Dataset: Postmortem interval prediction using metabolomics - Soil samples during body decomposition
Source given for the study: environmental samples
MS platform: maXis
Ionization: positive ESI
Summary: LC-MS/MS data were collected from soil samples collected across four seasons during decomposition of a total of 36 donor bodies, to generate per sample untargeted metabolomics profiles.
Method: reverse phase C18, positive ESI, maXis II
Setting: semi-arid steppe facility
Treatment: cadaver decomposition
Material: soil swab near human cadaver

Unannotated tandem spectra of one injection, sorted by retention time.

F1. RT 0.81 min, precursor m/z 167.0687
85.964 626
143.971 999
143.998 576

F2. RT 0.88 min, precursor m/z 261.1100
146.075 872
160.985 690
169.016 872
202.790 618
202.873 272
224.098 999
235.153 218
237.059 781

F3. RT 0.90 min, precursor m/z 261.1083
105.035 983
215.054 650
224.129 999
237.048 783
243.114 350
245.064 383
245.182 899

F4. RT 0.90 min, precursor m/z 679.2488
337.064 121
337.105 391
338.101 94
365.072 104
365.138 999
366.125 126
367.148 38

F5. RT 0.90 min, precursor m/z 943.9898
212.904 46
262.046 76
325.064 29
418.122 27
430.960 44
481.026 59
482.895 70
491.098 67
632.881 44
639.920 74
642.030 44
651.036 73
732.006 56
789.965 70
789.986 73
854.811 67
911.126 52
913.424 52
926.056 30
943.993 999

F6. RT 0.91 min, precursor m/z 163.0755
105.034 118
163.076 999

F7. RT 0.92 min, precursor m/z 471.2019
304.923 33
312.046 31
315.178 32
336.881 36
336.971 38
337.051 135
337.106 999
338.065 55
338.118 301
340.114 30
359.065 44
374.091 35
405.109 45
424.964 39
427.114 38

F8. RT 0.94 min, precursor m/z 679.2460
337.108 473
338.105 114
365.136 999
366.071 63
366.139 285

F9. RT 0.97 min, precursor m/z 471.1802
156.110 34
157.073 83
163.076 63
232.070 34
233.073 56
251.064 50
261.090 68
261.114 105
323.262 62
328.994 44
336.728 45
337.105 999
338.043 43
338.104 248
339.112 96
451.085 44
453.086 37

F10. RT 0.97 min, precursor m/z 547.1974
149.044 31
231.067 43
233.029 55
233.084 123
291.032 35
309.132 38
337.001 116
337.106 999
337.158 50
337.780 40
338.109 261
339.107 71
366.067 42
370.937 53
385.102 34
513.202 37

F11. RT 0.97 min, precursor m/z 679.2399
337.105 578
338.058 45
338.111 114
365.136 999
366.141 145

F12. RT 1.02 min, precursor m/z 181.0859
141.957 492
159.979 999
177.978 774

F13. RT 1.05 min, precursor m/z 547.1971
160.893 33
209.060 38
233.044 36
233.072 84
234.079 100
261.110 39
283.005 34
337.106 999
338.108 136
471.463 44
526.011 42

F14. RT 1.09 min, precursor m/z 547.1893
163.078 49
166.986 64
233.079 107
234.096 36
250.928 35
261.106 48
271.054 33
302.973 46
319.870 47
337.056 129
337.102 999
338.115 229
339.106 36
361.157 33
365.104 33

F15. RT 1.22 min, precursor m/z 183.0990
113.966 58
131.977 60
141.961 27
142.958 50
159.952 74
159.973 35
165.083 73
167.074 43
167.102 46
177.955 27
177.983 59
183.103 999

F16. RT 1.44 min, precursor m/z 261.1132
105.036 87
125.086 122
161.059 115
227.085 23
233.070 117
233.985 35
243.121 97
249.861 35
261.115 999

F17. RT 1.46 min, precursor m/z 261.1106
162.919 879
243.023 999
243.099 396
251.153 310

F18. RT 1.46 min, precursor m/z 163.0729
105.021 147
163.071 999

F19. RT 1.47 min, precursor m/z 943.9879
199.184 26
252.913 73
337.113 73
339.192 54
379.255 63
433.916 44
451.140 63
451.971 63
461.123 76
509.895 113
654.901 26
657.980 57
663.374 29
675.402 59
715.042 62
780.314 62
784.018 62
901.957 76
928.413 34
941.025 47
943.993 999

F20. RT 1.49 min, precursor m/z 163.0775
105.037 204
163.074 999

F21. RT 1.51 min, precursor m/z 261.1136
185.029 921
191.143 999
243.035 882

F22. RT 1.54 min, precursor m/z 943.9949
148.026 35
246.919 78
256.005 38
320.043 20
338.079 73
446.077 47
511.095 62
545.904 67
643.914 87
645.157 69
651.274 65
663.273 49
672.979 71
677.966 60
789.982 45
863.284 25
876.001 73
928.422 25
942.393 24
942.484 31
944.003 999

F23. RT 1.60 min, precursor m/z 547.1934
215.037 46
233.006 62
233.077 124
269.043 30
283.151 55
335.167 32
336.895 74
337.024 87
337.105 999
338.067 55
338.103 174
338.310 34
339.114 43
365.136 50
376.804 30
385.068 43
407.049 35
409.081 104
495.025 61

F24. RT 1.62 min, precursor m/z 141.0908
81.073 171
97.062 503
98.068 246
113.098 135
117.963 104
123.073 135
141.088 999

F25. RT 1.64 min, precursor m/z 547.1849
163.034 31
205.078 45
233.084 101
234.089 35
337.030 58
337.105 999
337.336 33
338.068 47
338.102 269
339.125 78
365.140 58
391.069 53
407.049 47
407.079 59
444.937 36

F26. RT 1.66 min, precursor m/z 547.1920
222.970 34
233.053 58
233.082 151
238.941 39
247.935 37
255.025 38
336.966 33
337.104 999
338.112 238
339.125 38
353.193 32
389.026 34
545.219 38

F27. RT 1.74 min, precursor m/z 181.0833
84.964 140
97.053 66
159.967 111
181.082 999

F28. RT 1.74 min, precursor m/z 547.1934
115.932 33
160.081 49
163.086 33
195.046 30
231.101 31
233.044 41
233.080 146
234.077 42
236.139 49
245.928 35
247.938 38
337.038 71
337.105 999
338.106 186
365.097 38
388.051 31

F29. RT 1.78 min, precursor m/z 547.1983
115.955 39
155.979 60
233.045 34
233.078 112
266.142 35
299.135 36
337.032 96
337.102 999
338.110 127
339.104 72
365.155 30
367.127 31
415.039 30
526.997 31

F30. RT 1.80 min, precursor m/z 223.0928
177.094 168
206.154 90
223.096 999
